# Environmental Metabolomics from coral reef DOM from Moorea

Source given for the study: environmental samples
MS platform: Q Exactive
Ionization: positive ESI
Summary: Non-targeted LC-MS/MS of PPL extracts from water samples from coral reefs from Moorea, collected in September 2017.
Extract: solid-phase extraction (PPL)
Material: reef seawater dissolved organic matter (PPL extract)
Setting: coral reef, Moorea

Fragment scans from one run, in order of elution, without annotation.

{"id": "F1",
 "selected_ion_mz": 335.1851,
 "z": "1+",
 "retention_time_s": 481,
 "data": [[95.086, 34], [107.086, 35], [109.101, 30], [119.085, 31], [133.101, 27], [171.117, 31], [173.096, 29], [187.112, 28], [215.107, 30], [257.153, 34], [271.169, 30], [317.174, 52], [317.211, 38], [335.185, 100]]}

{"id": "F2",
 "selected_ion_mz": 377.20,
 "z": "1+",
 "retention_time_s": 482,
 "data": [[81.070, 25], [95.086, 26], [107.086, 25], [119.086, 28], [157.101, 25], [183.117, 27], [199.112, 26], [257.153, 25], [299.164, 36], [313.180, 28], [317.175, 27], [327.159, 28], [359.186, 41], [377.195, 100]]}

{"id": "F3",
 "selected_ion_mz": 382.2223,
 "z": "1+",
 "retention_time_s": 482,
 "data": [[125.060, 8], [139.075, 9], [147.117, 10], [195.138, 10], [217.123, 9], [273.185, 22], [283.169, 9], [291.195, 20], [301.179, 25], [319.190, 21], [329.175, 8], [333.170, 7], [347.186, 100], [365.197, 52]]}

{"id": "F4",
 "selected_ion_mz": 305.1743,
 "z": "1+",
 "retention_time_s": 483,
 "data": [[119.086, 23], [143.086, 20], [145.101, 21], [151.076, 20], [157.101, 23], [159.117, 22], [171.117, 22], [185.132, 19], [227.143, 24], [245.116, 22], [245.153, 22], [259.170, 20], [287.164, 40], [305.174, 100]]}

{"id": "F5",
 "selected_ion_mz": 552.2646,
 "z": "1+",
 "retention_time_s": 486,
 "data": [[87.044, 27], [105.055, 5], [155.070, 100], [173.081, 20], [191.092, 8], [241.106, 11], [259.117, 21], [277.128, 9], [345.154, 14], [363.165, 6]]}

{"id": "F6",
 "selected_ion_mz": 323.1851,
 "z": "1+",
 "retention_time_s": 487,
 "data": [[105.070, 10], [119.086, 12], [133.101, 9], [145.101, 13], [157.101, 10], [159.117, 9], [227.143, 12], [231.138, 10], [245.154, 50], [255.138, 28], [273.148, 100], [291.158, 10], [305.174, 14], [323.186, 13]]}

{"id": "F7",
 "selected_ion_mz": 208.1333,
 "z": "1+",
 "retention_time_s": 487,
 "data": [[84.960, 61], [102.970, 14], [120.981, 7], [125.986, 9], [143.997, 30], [149.060, 4], [162.007, 3], [165.078, 3], [208.133, 100]]}

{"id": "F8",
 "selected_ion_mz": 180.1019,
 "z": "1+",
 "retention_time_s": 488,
 "data": [[120.044, 6], [137.047, 27], [152.071, 88], [165.078, 25], [180.102, 100]]}

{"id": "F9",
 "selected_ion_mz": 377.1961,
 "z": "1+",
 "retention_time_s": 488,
 "data": [[81.070, 42], [95.049, 29], [119.086, 24], [145.101, 25], [243.138, 25], [271.169, 24], [281.153, 28], [285.149, 25], [299.164, 33], [327.159, 28], [331.190, 28], [341.175, 27], [359.185, 42], [377.194, 100]]}

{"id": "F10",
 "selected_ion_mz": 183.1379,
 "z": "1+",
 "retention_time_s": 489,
 "data": [[81.070, 6], [91.054, 7], [93.070, 100], [95.086, 5], [105.070, 9], [107.086, 7], [109.101, 4], [113.964, 8], [123.080, 4], [123.117, 9], [125.096, 75], [133.101, 53], [151.112, 23], [183.138, 5]]}

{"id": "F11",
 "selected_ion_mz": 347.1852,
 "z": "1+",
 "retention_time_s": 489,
 "data": [[107.086, 15], [135.081, 20], [145.101, 16], [157.101, 19], [171.117, 19], [199.112, 19], [255.138, 17], [269.154, 22], [283.169, 25], [287.164, 17], [301.179, 27], [329.175, 37], [329.211, 16], [347.185, 100]]}

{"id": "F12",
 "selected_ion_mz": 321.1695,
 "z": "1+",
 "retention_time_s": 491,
 "data": [[107.086, 25], [119.086, 24], [133.101, 24], [145.101, 25], [159.117, 27], [187.111, 24], [243.138, 38], [257.153, 27], [261.148, 27], [275.164, 28], [289.143, 24], [303.159, 51], [303.195, 23], [321.170, 100]]}

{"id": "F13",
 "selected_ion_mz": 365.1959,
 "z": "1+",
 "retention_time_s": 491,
 "data": [[107.086, 28], [133.101, 27], [135.080, 26], [145.101, 31], [157.101, 28], [171.117, 29], [199.112, 29], [213.127, 29], [287.164, 36], [301.179, 27], [329.175, 30], [333.170, 28], [347.186, 48], [365.195, 100]]}

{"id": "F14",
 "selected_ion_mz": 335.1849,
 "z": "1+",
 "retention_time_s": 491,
 "data": [[93.070, 25], [107.086, 26], [119.086, 29], [133.101, 31], [145.101, 28], [149.096, 30], [159.117, 27], [173.133, 30], [243.137, 29], [257.153, 27], [271.169, 32], [317.174, 47], [317.211, 46], [335.185, 100]]}

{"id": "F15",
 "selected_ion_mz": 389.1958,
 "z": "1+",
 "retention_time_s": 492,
 "data": [[81.070, 13], [95.086, 13], [107.086, 12], [109.065, 10], [119.086, 11], [131.086, 9], [145.101, 10], [159.117, 11], [171.117, 9], [283.169, 12], [325.179, 10], [343.189, 11], [371.184, 14], [389.195, 100]]}

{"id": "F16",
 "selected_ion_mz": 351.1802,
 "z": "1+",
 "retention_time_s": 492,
 "data": [[107.086, 48], [109.065, 40], [119.086, 43], [145.101, 47], [157.101, 43], [159.117, 41], [273.148, 46], [283.169, 55], [301.180, 57], [315.196, 40], [319.153, 49], [333.169, 74], [333.206, 72], [351.178, 100]]}

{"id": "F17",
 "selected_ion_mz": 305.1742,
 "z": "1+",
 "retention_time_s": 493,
 "data": [[107.085, 26], [119.086, 26], [145.101, 25], [157.101, 25], [163.075, 32], [171.117, 31], [185.132, 27], [203.143, 27], [225.185, 50], [245.116, 25], [259.169, 30], [287.164, 56], [287.200, 26], [305.174, 100]]}

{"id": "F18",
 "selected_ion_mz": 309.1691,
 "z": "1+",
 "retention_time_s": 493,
 "data": [[93.070, 83], [111.080, 45], [121.065, 69], [139.075, 70], [189.127, 51], [203.106, 64], [213.127, 63], [217.122, 73], [231.138, 100], [241.122, 63], [249.148, 44], [259.133, 76], [277.143, 52], [309.167, 92]]}

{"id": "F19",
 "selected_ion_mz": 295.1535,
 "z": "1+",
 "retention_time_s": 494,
 "data": [[93.070, 66], [105.070, 53], [107.085, 91], [109.065, 52], [121.065, 66], [131.085, 70], [133.101, 49], [135.080, 100], [149.096, 69], [173.132, 58], [217.123, 88], [235.132, 63], [277.142, 78], [295.151, 88]]}

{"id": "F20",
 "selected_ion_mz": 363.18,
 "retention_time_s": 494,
 "data": [[105.070, 20], [107.086, 21], [109.065, 20], [157.101, 23], [225.129, 22], [271.169, 21], [285.149, 25], [299.164, 39], [303.159, 21], [317.174, 47], [327.159, 21], [331.155, 32], [345.168, 36], [363.179, 100]]}

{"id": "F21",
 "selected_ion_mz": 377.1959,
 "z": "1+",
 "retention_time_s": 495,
 "data": [[81.070, 22], [107.085, 21], [119.086, 23], [161.097, 21], [171.117, 23], [175.113, 21], [285.148, 28], [299.164, 28], [313.180, 28], [317.174, 22], [327.159, 23], [345.170, 26], [359.184, 41], [377.195, 100]]}

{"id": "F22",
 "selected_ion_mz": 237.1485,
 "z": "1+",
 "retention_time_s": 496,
 "data": [[83.049, 22], [83.086, 24], [107.086, 26], [109.101, 21], [111.044, 24], [121.101, 23], [137.096, 18], [149.133, 33], [159.117, 26], [161.096, 20], [177.127, 35], [179.107, 63], [195.138, 67], [237.148, 100]]}

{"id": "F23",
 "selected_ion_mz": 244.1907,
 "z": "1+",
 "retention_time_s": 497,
 "data": [[81.070, 6], [83.086, 7], [93.070, 6], [107.085, 7], [121.101, 5], [149.132, 26], [159.117, 6], [166.159, 19], [167.143, 14], [184.170, 5], [194.154, 4], [212.164, 100]]}

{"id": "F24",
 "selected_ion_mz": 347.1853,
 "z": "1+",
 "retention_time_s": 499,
 "data": [[95.086, 19], [107.086, 23], [109.065, 21], [119.086, 23], [171.117, 21], [173.096, 20], [269.152, 20], [283.169, 22], [287.164, 20], [301.179, 22], [311.164, 19], [315.158, 27], [329.175, 49], [347.184, 100]]}

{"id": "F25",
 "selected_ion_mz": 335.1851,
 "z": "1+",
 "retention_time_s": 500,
 "data": [[83.049, 47], [107.086, 35], [109.065, 32], [113.060, 43], [119.085, 31], [135.081, 38], [187.112, 31], [201.128, 31], [243.138, 32], [271.169, 33], [303.159, 34], [317.174, 67], [317.211, 37], [335.184, 100]]}

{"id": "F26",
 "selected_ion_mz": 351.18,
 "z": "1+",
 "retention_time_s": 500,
 "data": [[95.086, 51], [107.085, 60], [109.101, 44], [119.086, 53], [159.117, 46], [161.096, 44], [171.117, 48], [217.122, 46], [259.134, 52], [273.148, 61], [301.143, 45], [319.153, 60], [333.169, 60], [351.178, 100]]}

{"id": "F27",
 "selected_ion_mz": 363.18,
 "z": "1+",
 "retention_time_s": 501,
 "data": [[95.086, 22], [107.086, 24], [109.065, 21], [119.086, 23], [121.101, 23], [225.128, 27], [243.138, 24], [285.149, 31], [299.163, 27], [303.159, 23], [317.174, 22], [331.153, 27], [345.169, 39], [363.179, 100]]}

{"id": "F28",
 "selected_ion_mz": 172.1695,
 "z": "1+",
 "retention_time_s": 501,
 "data": [[116.107, 19], [130.159, 19], [172.169, 100]]}

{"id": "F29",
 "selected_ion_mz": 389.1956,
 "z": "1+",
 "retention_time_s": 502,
 "data": [[95.086, 12], [105.034, 14], [105.070, 13], [107.086, 18], [121.101, 12], [133.101, 12], [157.101, 11], [159.117, 12], [171.117, 11], [265.158, 15], [311.164, 19], [357.169, 12], [371.184, 23], [389.194, 100]]}

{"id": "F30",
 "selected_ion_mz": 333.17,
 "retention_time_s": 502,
 "data": [[93.070, 20], [95.085, 22], [107.086, 22], [119.085, 20], [125.096, 25], [145.101, 21], [171.116, 20], [259.107, 23], [273.148, 24], [287.164, 20], [301.116, 31], [315.158, 33], [315.195, 39], [333.168, 100]]}
